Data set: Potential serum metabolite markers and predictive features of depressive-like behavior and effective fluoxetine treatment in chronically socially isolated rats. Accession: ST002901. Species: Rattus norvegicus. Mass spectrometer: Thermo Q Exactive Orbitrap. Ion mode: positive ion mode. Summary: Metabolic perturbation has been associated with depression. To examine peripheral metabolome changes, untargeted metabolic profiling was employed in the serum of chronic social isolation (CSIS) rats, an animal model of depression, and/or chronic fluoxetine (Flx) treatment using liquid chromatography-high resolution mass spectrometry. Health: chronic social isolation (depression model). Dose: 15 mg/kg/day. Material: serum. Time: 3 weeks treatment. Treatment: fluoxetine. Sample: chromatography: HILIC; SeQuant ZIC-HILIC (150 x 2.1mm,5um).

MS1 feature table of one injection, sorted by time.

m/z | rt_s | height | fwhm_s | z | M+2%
102.0336 | 1206 | 3.7e5 | 36 | - | -
122.5468 | 1206 | 3.3e5 | 20 | - | -
97.9911 | 1206 | 2.7e5 | 33 | - | -
171.0053 | 1206 | 2.4e5 | 36 | - | -
96.0442 | 1206 | 1.7e5 | 574 | - | -
227.0334 | 1206 | 1.7e5 | 39 | - | -
186.0070 | 1206 | 9.5e4 | 39 | - | -
89.0789 | 1206 | 6.1e4 | 320 | - | -
84.9591 | 1206 | 6.0e4 | 43 | - | -
312.9423 | 1206 | 5.8e4 | 20 | - | -
143.9965 | 1206 | 5.4e4 | 36 | - | -
165.0098 | 1206 | 3.9e4 | 271 | - | -
154.0046 | 1206 | 3.9e4 | 23 | - | -
238.1149 | 1206 | 3.7e4 | 228 | - | -
200.0225 | 1206 | 3.5e4 | 36 | - | -
157.1332 | 1206 | 3.3e4 | 23 | - | -
81.5201 | 1206 | 3.3e4 | 56 | - | -
175.0023 | 1206 | 3.3e4 | 30 | - | -
98.9746 | 1206 | 3.0e4 | 33 | - | -
184.0025 | 1206 | 2.9e4 | 46 | - | -
236.1636 | 1206 | 2.3e4 | 99 | - | -
149.0230 | 1206 | 2.1e4 | 201 | - | -
132.1016 | 1210 | 7.9e5 | 20 | - | -
90.0548 | 1210 | 7.4e5 | 33 | - | -
130.1588 | 1210 | 5.5e5 | 30 | 1 | -
173.0781 | 1210 | 2.6e5 | 340 | - | -
140.0013 | 1210 | 2.3e5 | 26 | - | -
186.0182 | 1210 | 2.0e5 | 43 | - | -
296.9699 | 1210 | 1.7e5 | 30 | - | -
193.9733 | 1210 | 1.6e5 | 43 | - | -
213.0178 | 1210 | 1.0e5 | 36 | - | -
174.1597 | 1210 | 9.3e4 | 23 | - | -
168.0099 | 1210 | 8.0e4 | 33 | - | -
255.9433 | 1210 | 7.7e4 | 26 | - | -
129.1383 | 1210 | 7.2e4 | 73 | - | -
340.9959 | 1210 | 6.8e4 | 26 | - | -
167.0199 | 1210 | 6.3e4 | 36 | - | -
200.0338 | 1210 | 4.6e4 | 39 | - | -
167.0187 | 1210 | 4.6e4 | 26 | - | -
230.2110 | 1210 | 3.9e4 | 356 | - | -
143.0105 | 1210 | 3.4e4 | 36 | - | -
125.9815 | 1210 | 3.1e4 | 16 | - | -
102.5353 | 1210 | 2.8e4 | 26 | - | -
368.4239 | 1210 | 2.1e4 | 171 | - | -
123.0486 | 1213 | 5.6e4 | 23 | - | -
299.9695 | 1213 | 4.8e4 | 36 | - | -
310.9853 | 1213 | 4.5e4 | 30 | - | -
83.0397 | 1213 | 4.5e4 | 79 | - | -
225.0289 | 1213 | 4.2e4 | 43 | - | -
370.9564 | 1213 | 3.6e4 | 39 | - | -
134.0710 | 1213 | 2.5e4 | 76 | - | -
103.1228 | 1223 | 3.4e5 | 20 | - | -
141.1132 | 1223 | 2.7e5 | 30 | - | -
83.0685 | 1223 | 6.8e4 | 23 | - | -
83.0805 | 1223 | 5.1e4 | 33 | - | -
252.1255 | 1223 | 3.3e4 | 20 | - | -
237.9994 | 1223 | 2.7e4 | 59 | - | -
187.1260 | 1223 | 2.1e4 | 287 | - | -
144.9819 | 1226 | 6.0e5 | 16 | - | -
130.1588 | 1226 | 5.5e5 | 36 | - | -
189.0729 | 1226 | 7.7e4 | 89 | - | -
97.0394 | 1226 | 7.0e4 | 910 | - | -
158.1536 | 1226 | 3.6e4 | 228 | - | -
136.0479 | 1226 | 2.6e4 | 69 | - | -
371.3144 | 1239 | 6.7e4 | 415 | - | -
100.0723 | 1239 | 2.9e4 | 46 | - | -
172.0576 | 1239 | 2.3e4 | 102 | - | -
786.5965 | 1239 | 2.2e4 | 86 | - | -
134.0809 | 1239 | 2.0e4 | 225 | - | -
132.1017 | 1243 | 8.0e5 | 39 | - | -
64.0159 | 1243 | 7.8e5 | 30 | - | -
130.0860 | 1243 | 3.6e5 | 99 | - | -
212.1487 | 1243 | 8.2e4 | 686 | - | -
413.2649 | 1243 | 5.8e4 | 313 | - | -
222.0674 | 1243 | 4.8e4 | 284 | - | -
274.1390 | 1243 | 3.2e4 | 26 | - | -
100.0788 | 1243 | 3.0e4 | 20 | - | -
238.0822 | 1243 | 2.7e4 | 197 | - | -
82.0526 | 1243 | 2.6e4 | 20 | - | -
300.2011 | 1243 | 2.3e4 | 33 | - | -
115.0944 | 1243 | 2.3e4 | 339 | - | -
60.0560 | 1249 | 2.1e5 | 20 | - | -
132.1017 | 1259 | 6.6e5 | 13 | - | -
70.0651 | 1259 | 1.4e5 | 115 | - | -
218.1608 | 1259 | 6.3e4 | 13 | - | -
74.0964 | 1262 | 1.6e6 | 16 | - | -
83.0519 | 1269 | 7.1e4 | 66 | - | -
132.1016 | 1272 | 6.7e5 | 95 | - | -
84.0572 | 1285 | 3.8e5 | 13 | - | -
114.0911 | 1285 | 2.8e5 | 69 | - | -
144.9818 | 1289 | 1.6e6 | 23 | - | -
154.9899 | 1289 | 1.3e6 | 13 | 1 | -
138.9950 | 1289 | 6.0e5 | 13 | - | -
224.0112 | 1289 | 5.1e5 | 13 | - | -
196.0164 | 1289 | 3.9e5 | 13 | - | -
181.0140 | 1289 | 2.3e5 | 13 | - | -
180.0215 | 1289 | 2.1e5 | 13 | - | -
110.0198 | 1289 | 2.1e5 | 13 | - | -
180.9894 | 1289 | 1.9e5 | 13 | - | -
153.0106 | 1289 | 1.6e5 | 13 | - | -
